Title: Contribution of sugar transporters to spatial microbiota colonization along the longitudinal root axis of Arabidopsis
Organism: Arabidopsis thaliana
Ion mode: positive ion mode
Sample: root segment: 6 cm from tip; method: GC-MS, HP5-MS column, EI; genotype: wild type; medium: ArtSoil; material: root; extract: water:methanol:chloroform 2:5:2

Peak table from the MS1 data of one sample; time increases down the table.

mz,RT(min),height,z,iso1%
221.081,9.33,2.0e4,1,23
281.046,9.33,1.1e4,-,-
266.994,9.33,9.8e3,1,27
355.063,9.33,9.5e3,1,33
443.133,9.33,8.8e3,1,42
282.045,9.33,3.0e3,-,-
217.103,9.34,3.1e3,-,-
132.056,9.38,3.6e3,-,-
129.035,9.38,1.5e4,-,-
131.047,9.38,1.2e4,-,-
81.069,9.38,7.8e3,-,-
61.010,9.38,4.1e3,-,-
82.076,9.38,3.7e3,-,-
73.122,9.38,3.4e3,-,-
109.100,9.38,2.5e4,-,-
129.125,9.38,2.3e4,1,12
111.115,9.38,2.0e4,1,10
72.055,9.38,1.9e4,-,-
71.048,9.38,1.2e4,-,-
83.084,9.38,9.6e3,-,-
67.053,9.38,7.2e3,-,-
95.084,9.38,7.0e3,-,-
71.083,9.38,6.5e3,-,-
113.094,9.38,6.3e3,-,-
110.106,9.38,5.9e3,-,-
84.091,9.38,5.6e3,-,-
85.099,9.38,4.1e3,-,-
87.043,9.42,4.8e3,-,-
241.079,9.42,3.4e3,-,-
207.029,9.43,1.3e4,1,22
343.015,9.43,5.6e3,-,-
144.048,9.48,3.8e3,-,-
61.011,9.48,3.6e3,-,-
146.074,9.48,3.0e3,-,-
88.056,9.48,3.0e3,-,-
189.085,9.48,1.7e4,-,-
306.133,9.48,1.6e4,1,28
132.081,9.48,1.4e4,-,-
216.084,9.48,1.3e4,1,22
131.034,9.48,1.2e4,-,-
